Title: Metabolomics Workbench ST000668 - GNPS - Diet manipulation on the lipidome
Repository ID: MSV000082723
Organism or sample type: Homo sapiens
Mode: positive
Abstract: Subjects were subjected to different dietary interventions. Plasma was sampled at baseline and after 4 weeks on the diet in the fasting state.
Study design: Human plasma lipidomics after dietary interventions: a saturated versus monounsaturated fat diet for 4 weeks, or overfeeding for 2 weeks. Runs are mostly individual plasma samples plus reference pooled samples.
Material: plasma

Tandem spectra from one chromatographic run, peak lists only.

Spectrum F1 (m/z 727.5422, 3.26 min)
#mass/charge	I(rel)
327.219	7
341.236	10
345.231	6
443.267	21
602.354	42
607.495	16
618.328	69
618.477	8
667.517	100
727.543	12

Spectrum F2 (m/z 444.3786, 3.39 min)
#mass/charge	I(rel)
59.063	100
149.023	50
167.036	9
236.161	32
250.177	64
266.172	20
362.304	18
391.284	29
408.308	37
444.378	41

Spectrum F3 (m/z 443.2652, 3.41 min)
#mass/charge	I(rel)
253.253	19
271.262	7
327.221	8
327.288	100
341.235	32
345.298	57
359.247	21
362.317	8
383.248	8
443.269	13

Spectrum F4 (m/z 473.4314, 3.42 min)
#mass/charge	I(rel)
88.113	32
327.287	100
341.237	54
345.298	70
359.245	24
383.281	36
401.289	28
413.268	24
443.266	24
443.339	38

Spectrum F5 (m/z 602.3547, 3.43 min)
#mass/charge	I(rel)
327.290	67
341.236	22
345.302	56
383.285	33
413.264	30
443.303	20
443.340	77
473.268	23
473.428	39
602.355	100

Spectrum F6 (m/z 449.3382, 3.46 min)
#mass/charge	I(rel)
59.063	75
284.294	55
311.294	100
400.378	100
449.339	20

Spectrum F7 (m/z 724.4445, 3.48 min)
#mass/charge	I(rel)
581.271	8
637.315	100
654.338	17
724.439	27

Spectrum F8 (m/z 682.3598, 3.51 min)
#mass/charge	I(rel)
228.194	4
385.332	7
403.355	6
581.278	7
637.334	36
659.298	95
659.384	4
665.339	3
677.306	7
682.364	100

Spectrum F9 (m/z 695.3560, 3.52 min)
#mass/charge	I(rel)
59.063	8
353.184	3
580.535	4
581.281	4
637.340	34
659.293	57
665.343	3
677.303	4
682.365	100
695.360	51

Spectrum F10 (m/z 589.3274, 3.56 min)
#mass/charge	I(rel)
59.063	32
133.066	20
391.283	70
413.266	100
436.347	32
478.383	31
492.408	16
531.272	61
576.323	47
589.324	24

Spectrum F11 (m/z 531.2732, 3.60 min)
#mass/charge	I(rel)
119.085	49
133.064	18
235.146	3
263.131	4
307.118	4
383.330	100
397.201	9
411.183	5
531.273	79

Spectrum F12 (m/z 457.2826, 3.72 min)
#mass/charge	I(rel)
173.041	4
341.235	34
359.246	22
365.327	4
383.283	7
397.259	7
397.289	8
415.298	5
423.343	100
457.282	46

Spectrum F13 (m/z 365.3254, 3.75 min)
#mass/charge	I(rel)
267.267	6
298.308	100
298.348	3
341.094	5
341.303	42
341.335	4
342.092	8
359.311	11
365.324	55

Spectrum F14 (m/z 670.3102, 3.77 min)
#mass/charge	I(rel)
149.022	58
167.034	12
279.159	9
341.303	16
359.315	13
381.295	100
391.282	55
436.340	75
597.220	8
653.274	26

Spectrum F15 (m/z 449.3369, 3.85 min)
#mass/charge	I(rel)
59.063	100
149.022	8
177.043	5
195.016	7
195.052	5
219.056	17
237.063	6
237.100	4
279.092	29
449.336	25

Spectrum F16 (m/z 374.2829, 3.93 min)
#mass/charge	I(rel)
163.147	4
301.285	6
319.296	23
336.325	47
341.093	11
358.307	100

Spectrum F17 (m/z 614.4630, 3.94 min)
#mass/charge	I(rel)
133.064	7
177.090	67
319.297	16
336.324	39
341.094	9
358.306	67
381.295	100
381.383	15
490.387	12
614.459	71

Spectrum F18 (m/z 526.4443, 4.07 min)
#mass/charge	I(rel)
297.276	22
312.325	33
333.312	10
351.326	13
415.274	10
430.239	8
430.388	100
439.344	22
456.365	9
526.443	11

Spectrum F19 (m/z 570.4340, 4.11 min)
#mass/charge	I(rel)
133.064	7
177.090	79
371.205	13
489.464	6
517.460	5
535.470	5
553.480	5
570.435	100

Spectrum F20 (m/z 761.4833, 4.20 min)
#mass/charge	I(rel)
179.106	5
184.073	4
219.174	100
256.264	4
326.342	41
744.456	7
761.483	85

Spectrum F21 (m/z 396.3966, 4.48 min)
#mass/charge	I(rel)
59.062	60
312.325	100
396.395	10

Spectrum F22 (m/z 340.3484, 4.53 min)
#mass/charge	I(rel)
57.072	3
128.107	4
135.119	4
136.120	4
139.149	3
151.136	3
305.308	9
321.317	35
323.322	16
340.349	100

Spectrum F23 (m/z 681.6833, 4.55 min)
#mass/charge	I(rel)
344.350	100
360.324	59
681.681	22

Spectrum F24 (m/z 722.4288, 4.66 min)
#mass/charge	I(rel)
102.128	12
621.310	6
708.415	100
722.431	82

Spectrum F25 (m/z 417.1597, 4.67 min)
#mass/charge	I(rel)
147.116	10
229.002	5
279.114	6
303.304	5
321.314	12
335.176	7
338.341	73
361.097	9
383.330	6
417.159	100

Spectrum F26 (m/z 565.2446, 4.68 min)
#mass/charge	I(rel)
223.051	9
271.205	8
279.114	9
305.032	5
335.177	15
338.341	7
361.097	13
417.159	100
509.181	8
565.247	15

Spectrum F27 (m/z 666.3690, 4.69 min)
#mass/charge	I(rel)
509.185	7
565.247	6
621.310	84
643.293	56
666.368	100

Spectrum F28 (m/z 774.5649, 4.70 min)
#mass/charge	I(rel)
184.072	43
338.341	67
360.323	100
621.311	85
643.296	15
666.370	60
675.675	32
694.397	26
756.552	81
774.560	94

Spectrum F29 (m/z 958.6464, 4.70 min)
#mass/charge	I(rel)
509.185	7
565.248	10
621.309	100
756.553	5
774.561	4
958.642	69

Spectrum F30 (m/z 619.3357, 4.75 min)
#mass/charge	I(rel)
141.072	8
175.015	6
223.050	39
241.062	11
279.110	9
297.129	5
397.056	7
453.122	23
509.184	100
569.238	11

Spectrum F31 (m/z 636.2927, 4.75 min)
#mass/charge	I(rel)
143.085	4
175.018	14
223.051	47
241.062	18
397.072	4
453.123	36
509.183	100
509.214	16
514.485	5
569.242	14

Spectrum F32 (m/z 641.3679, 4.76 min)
#mass/charge	I(rel)
223.052	6
279.114	7
453.123	14
509.185	30
511.190	7
512.194	10
565.246	7
568.255	10
621.310	14
624.320	100

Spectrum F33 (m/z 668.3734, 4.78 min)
#mass/charge	I(rel)
184.073	32
567.250	5
622.311	9
623.314	63
624.318	9
644.292	100
645.325	10
661.267	10
661.526	73
668.372	91

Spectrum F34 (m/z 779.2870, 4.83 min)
#mass/charge	I(rel)
719.277	100
737.287	34

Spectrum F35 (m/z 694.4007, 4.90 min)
#mass/charge	I(rel)
579.534	11
659.265	100
694.400	28

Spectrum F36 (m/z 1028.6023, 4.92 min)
#mass/charge	I(rel)
391.284	3
565.246	6
621.310	100
638.336	36
722.429	33
1028.612	12

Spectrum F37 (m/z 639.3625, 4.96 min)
#mass/charge	I(rel)
454.126	4
509.185	7
510.189	21
565.247	3
566.251	20
622.312	100

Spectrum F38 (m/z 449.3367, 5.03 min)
#mass/charge	I(rel)
59.062	100
149.023	43
167.034	13
191.069	5
391.283	25
413.269	30
436.344	32
445.368	17
445.389	6
449.338	12

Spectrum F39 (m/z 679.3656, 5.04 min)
#mass/charge	I(rel)
59.062	14
509.184	9
565.250	9
621.310	45
638.335	7
643.292	100
679.364	78

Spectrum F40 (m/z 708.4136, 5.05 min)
#mass/charge	I(rel)
88.113	18
509.184	4
565.248	5
621.311	25
643.292	57
679.362	87
708.413	100

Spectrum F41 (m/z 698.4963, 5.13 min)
#mass/charge	I(rel)
119.085	13
184.073	81
385.299	10
391.284	22
458.420	61
485.359	77
515.462	11
519.374	14
639.448	16
687.539	100

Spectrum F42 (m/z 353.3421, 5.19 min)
#mass/charge	I(rel)
69.072	23
71.086	4
350.342	100

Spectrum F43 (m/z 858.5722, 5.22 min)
#mass/charge	I(rel)
59.063	9
514.460	14
575.504	62
638.451	23
697.527	56
816.579	9
834.594	20
835.533	9
856.576	100
858.574	58

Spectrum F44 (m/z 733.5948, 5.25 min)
#mass/charge	I(rel)
184.072	40
185.076	3
675.541	28
676.543	100
701.557	16
733.586	6

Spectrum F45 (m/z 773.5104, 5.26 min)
#mass/charge	I(rel)
184.072	46
675.542	55
676.544	100
701.553	22
733.587	15
752.450	4
752.518	72
773.511	61

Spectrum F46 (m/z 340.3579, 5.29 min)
#mass/charge	I(rel)
149.023	100
177.009	13
177.044	23
195.016	47
195.054	44
219.059	17
219.089	19
237.062	15
237.100	14
279.094	84

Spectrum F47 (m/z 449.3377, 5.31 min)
#mass/charge	I(rel)
59.062	100
149.023	62
167.034	14
191.069	5
209.080	9
279.160	13
391.286	62
413.266	49
436.344	52
449.335	20

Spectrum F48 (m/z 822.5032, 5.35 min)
#mass/charge	I(rel)
184.073	15
586.325	3
675.540	36
678.505	34
678.551	10
724.546	4
766.575	8
784.580	47
804.559	3
822.500	100

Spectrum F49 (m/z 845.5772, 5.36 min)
#mass/charge	I(rel)
184.072	3
675.542	13
678.506	11
784.581	19
804.550	5
822.498	100
845.573	29

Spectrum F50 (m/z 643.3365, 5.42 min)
#mass/charge	I(rel)
239.083	4
349.346	5
366.372	24
388.351	6
415.180	7
429.370	9
621.343	100

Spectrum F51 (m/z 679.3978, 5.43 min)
#mass/charge	I(rel)
59.062	6
119.085	6
184.072	20
366.372	12
415.179	5
621.345	60
643.327	12
653.438	100
670.467	41
679.393	24

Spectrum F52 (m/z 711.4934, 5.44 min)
#mass/charge	I(rel)
59.062	9
184.072	33
649.489	3
701.558	100
708.448	5
708.568	6
711.493	62

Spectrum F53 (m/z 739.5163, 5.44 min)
#mass/charge	I(rel)
184.073	23
680.443	4
701.559	100
708.443	7
708.563	9
711.494	85
728.520	27
739.514	32

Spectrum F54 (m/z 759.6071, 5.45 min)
#mass/charge	I(rel)
184.072	30
680.439	6
683.555	5
701.557	100
708.563	5
711.491	93
728.523	26
739.514	36
759.614	4

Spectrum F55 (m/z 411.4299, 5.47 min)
#mass/charge	I(rel)
59.062	22
149.022	6
150.024	7
151.030	6
324.194	5
337.340	12
352.360	12
366.372	19
379.379	6
411.430	100

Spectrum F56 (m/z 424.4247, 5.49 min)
#mass/charge	I(rel)
59.062	100
239.151	11
352.355	13
366.370	11
407.337	7
411.103	6
411.230	5
411.313	5
411.432	55
424.426	27

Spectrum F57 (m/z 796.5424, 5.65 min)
#mass/charge	I(rel)
184.073	19
711.539	8
774.562	39
778.536	100
796.545	19

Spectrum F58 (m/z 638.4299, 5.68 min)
#mass/charge	I(rel)
88.112	48
327.073	3
383.134	5
439.206	38
495.268	34
551.333	79
565.243	12
609.375	43
621.310	43
638.428	100

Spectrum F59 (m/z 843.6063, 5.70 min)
#mass/charge	I(rel)
59.063	9
822.478	14
830.584	100

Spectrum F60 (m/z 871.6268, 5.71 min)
#mass/charge	I(rel)
88.113	4
822.480	5
830.585	42
843.581	100
871.622	22

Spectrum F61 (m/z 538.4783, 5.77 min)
#mass/charge	I(rel)
137.094	8
149.096	12
163.112	24
165.090	100
177.091	9
205.122	6
219.137	10
411.359	27
429.371	86
538.476	6

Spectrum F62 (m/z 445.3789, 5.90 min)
#mass/charge	I(rel)
139.074	19
149.132	8
163.147	4
289.291	13
301.141	9
307.298	16
413.264	100
413.409	4
417.367	7
427.356	6

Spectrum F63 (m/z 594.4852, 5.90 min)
#mass/charge	I(rel)
139.075	10
163.145	5
184.072	6
289.287	8
307.298	6
413.264	69
417.364	5
427.363	10
445.366	62
594.484	100

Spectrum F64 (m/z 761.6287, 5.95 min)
#mass/charge	I(rel)
184.073	45
701.557	8
703.574	100
718.537	46

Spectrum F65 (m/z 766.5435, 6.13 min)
#mass/charge	I(rel)
542.487	3
568.504	12
583.465	11
666.480	6
692.498	17
706.532	3
707.460	10
725.553	21
751.569	61
766.534	100

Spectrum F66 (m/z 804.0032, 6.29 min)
#mass/charge	I(rel)
184.072	31
579.531	3
580.536	5
581.539	24
621.481	8
745.473	8
770.565	100
782.564	13
783.568	14
784.573	6

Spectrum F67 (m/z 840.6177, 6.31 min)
#mass/charge	I(rel)
184.072	19
645.481	11
769.475	11
782.566	100
809.581	66
828.546	62
840.618	19

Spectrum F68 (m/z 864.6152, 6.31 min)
#mass/charge	I(rel)
184.072	15
645.481	4
769.480	4
782.565	100
806.567	16
809.580	25
828.549	25
840.617	15
864.619	3

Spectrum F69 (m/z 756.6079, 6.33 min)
#mass/charge	I(rel)
184.072	100
579.530	18
717.585	41

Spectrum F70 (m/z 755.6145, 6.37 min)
#mass/charge	I(rel)
184.073	33
313.273	7
599.503	100
720.548	46
740.523	96
755.604	54

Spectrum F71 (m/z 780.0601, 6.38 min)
#mass/charge	I(rel)
184.073	100
597.484	16
599.502	62
720.550	35
721.475	20
740.521	69
755.602	80
758.565	55
759.571	77
760.574	37

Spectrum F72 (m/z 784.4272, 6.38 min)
#mass/charge	I(rel)
184.073	100
185.076	28
186.077	9
759.570	5
780.549	10
782.061	6
782.568	3

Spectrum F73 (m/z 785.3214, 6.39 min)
#mass/charge	I(rel)
184.073	100
185.076	26
186.077	13
783.569	4

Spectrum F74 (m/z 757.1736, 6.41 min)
#mass/charge	I(rel)
124.999	4
184.072	100
185.076	8

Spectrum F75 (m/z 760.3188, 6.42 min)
#mass/charge	I(rel)
124.999	4
184.073	100
185.075	39
186.077	16
758.138	7

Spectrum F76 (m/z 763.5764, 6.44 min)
#mass/charge	I(rel)
184.073	22
185.076	9
186.077	9
761.575	100
763.580	31

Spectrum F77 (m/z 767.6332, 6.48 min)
#mass/charge	I(rel)
184.073	29
626.519	24
758.567	100
759.570	96
760.571	12

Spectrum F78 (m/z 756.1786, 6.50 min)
#mass/charge	I(rel)
184.072	19
575.500	100
716.517	58
748.524	11
748.572	26

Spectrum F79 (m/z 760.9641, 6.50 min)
#mass/charge	I(rel)
124.999	3
184.072	100
185.075	24
186.077	10
758.565	10

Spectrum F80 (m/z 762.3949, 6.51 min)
#mass/charge	I(rel)
184.072	66
185.075	22
186.077	15
760.571	100

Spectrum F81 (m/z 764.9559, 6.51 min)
#mass/charge	I(rel)
184.072	15
185.075	5
186.077	6
760.569	25
761.576	13
762.578	100

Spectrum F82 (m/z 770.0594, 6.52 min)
#mass/charge	I(rel)
184.072	34
579.528	9
623.500	7
758.564	25
759.568	22
760.570	22
761.573	14
762.576	100
764.565	15
765.537	5

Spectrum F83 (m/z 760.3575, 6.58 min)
#mass/charge	I(rel)
125.000	3
184.073	100
185.076	40
186.078	16
758.135	8

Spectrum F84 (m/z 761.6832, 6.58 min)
#mass/charge	I(rel)
184.073	100
185.076	33
186.077	21
759.138	4
759.570	4

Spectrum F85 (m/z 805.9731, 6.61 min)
#mass/charge	I(rel)
184.072	40
623.498	6
649.517	7
747.492	7
784.582	7
785.585	6
786.590	3
787.589	44
790.571	100

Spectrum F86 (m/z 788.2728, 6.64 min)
#mass/charge	I(rel)
184.073	38
185.075	8
186.077	7
746.567	100

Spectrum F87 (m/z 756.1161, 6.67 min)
#mass/charge	I(rel)
184.072	10
364.259	13
385.272	33
607.506	8
748.526	100

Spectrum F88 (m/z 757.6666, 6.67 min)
#mass/charge	I(rel)
184.073	100
364.260	5
385.271	15
607.508	6
748.527	71

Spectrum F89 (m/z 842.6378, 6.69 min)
#mass/charge	I(rel)
184.072	33
784.582	91
796.582	100
842.631	18

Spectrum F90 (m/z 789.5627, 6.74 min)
#mass/charge	I(rel)
184.073	88
730.481	5
731.603	5
772.582	4
784.581	100

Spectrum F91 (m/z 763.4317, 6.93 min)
#mass/charge	I(rel)
184.073	100
185.075	26
186.077	19
758.566	81
761.145	4

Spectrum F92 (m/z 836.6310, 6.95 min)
#mass/charge	I(rel)
184.073	100
185.076	10
186.077	3
833.928	4
834.598	59

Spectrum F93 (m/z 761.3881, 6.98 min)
#mass/charge	I(rel)
124.999	5
184.072	100
184.960	4
185.075	30
759.148	13

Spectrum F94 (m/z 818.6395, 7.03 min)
#mass/charge	I(rel)
184.072	36
760.580	23
794.601	100
810.595	25

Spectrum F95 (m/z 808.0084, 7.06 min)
#mass/charge	I(rel)
124.999	3
184.073	100
524.369	3
603.532	4
625.514	7
749.505	10
786.597	78
787.601	15
788.602	5

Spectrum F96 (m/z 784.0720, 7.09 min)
#mass/charge	I(rel)
184.073	100
760.582	3
782.564	4

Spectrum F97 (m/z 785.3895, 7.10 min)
#mass/charge	I(rel)
184.073	100
185.075	13
760.581	5
761.583	4
782.565	6
783.576	10
783.628	8

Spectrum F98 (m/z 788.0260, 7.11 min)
#mass/charge	I(rel)
125.000	5
184.073	100
185.076	28
785.078	5
785.584	4

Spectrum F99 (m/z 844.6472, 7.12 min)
#mass/charge	I(rel)
184.073	34
185.076	4
786.598	100
787.602	33
788.605	16
844.648	23

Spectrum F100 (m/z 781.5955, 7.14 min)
#mass/charge	I(rel)
184.072	22
744.570	4
760.582	4
774.597	100
781.584	19

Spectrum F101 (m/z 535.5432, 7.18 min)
#mass/charge	I(rel)
252.268	9
253.271	5
264.268	100
265.271	63
282.278	12
283.282	8
505.515	4
516.514	6
517.516	12

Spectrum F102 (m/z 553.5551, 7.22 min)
#mass/charge	I(rel)
264.268	32
265.272	34
282.278	4
283.282	4
517.516	8
535.526	100

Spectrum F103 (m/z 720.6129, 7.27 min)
#mass/charge	I(rel)
184.073	100
579.534	86

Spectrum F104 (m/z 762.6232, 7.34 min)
#mass/charge	I(rel)
184.073	100
185.075	5
759.634	46

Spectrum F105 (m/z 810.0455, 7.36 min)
#mass/charge	I(rel)
184.072	86
796.614	5
797.625	100

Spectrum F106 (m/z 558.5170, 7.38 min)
#mass/charge	I(rel)
257.210	3
285.240	100
286.108	3
313.274	85
523.468	96
541.500	7

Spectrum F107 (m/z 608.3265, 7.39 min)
#mass/charge	I(rel)
280.115	6
281.117	6
285.241	19
311.257	5
313.273	26
337.271	6
523.471	32
558.502	8
573.482	20
608.320	100

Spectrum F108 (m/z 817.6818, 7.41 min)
#mass/charge	I(rel)
184.072	19
759.633	8
794.601	5
798.626	100

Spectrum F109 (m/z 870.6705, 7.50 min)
#mass/charge	I(rel)
184.073	18
800.615	100
812.614	72
870.665	18

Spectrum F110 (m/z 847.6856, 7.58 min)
#mass/charge	I(rel)
184.072	20
788.610	3
789.615	100

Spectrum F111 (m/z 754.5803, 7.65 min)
#mass/charge	I(rel)
294.315	1
307.298	2
337.271	2
363.287	37
392.290	17
486.295	3
613.551	19
754.569	100

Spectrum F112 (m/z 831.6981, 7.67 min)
#mass/charge	I(rel)
184.072	26
363.287	5
392.292	3
613.551	4
754.568	25
773.634	17
831.690	100

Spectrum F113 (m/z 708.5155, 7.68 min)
#mass/charge	I(rel)
439.200	7
495.263	29
551.325	33
575.498	7
607.387	38
663.450	100
680.477	7
708.507	14

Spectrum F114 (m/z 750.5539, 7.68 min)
#mass/charge	I(rel)
88.112	4
439.200	5
495.264	27
551.326	29
575.500	7
607.387	38
663.449	100
680.476	7
708.508	23
750.553	24

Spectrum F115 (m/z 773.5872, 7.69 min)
#mass/charge	I(rel)
184.073	100
762.597	86

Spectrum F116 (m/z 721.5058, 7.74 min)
#mass/charge	I(rel)
59.063	6
439.201	4
495.264	15
551.327	13
580.535	11
601.518	8
607.389	14
636.553	4
663.451	36
721.504	100

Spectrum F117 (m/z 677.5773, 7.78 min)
#mass/charge	I(rel)
59.063	7
495.265	5
496.270	10
551.326	3
552.330	10
608.392	11
641.507	100
664.453	34
664.583	23
677.580	8

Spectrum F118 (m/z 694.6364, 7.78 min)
#mass/charge	I(rel)
311.293	8
496.266	9
552.329	8
579.530	61
608.390	10
641.507	100
664.453	33
664.587	21
677.577	12
694.630	40
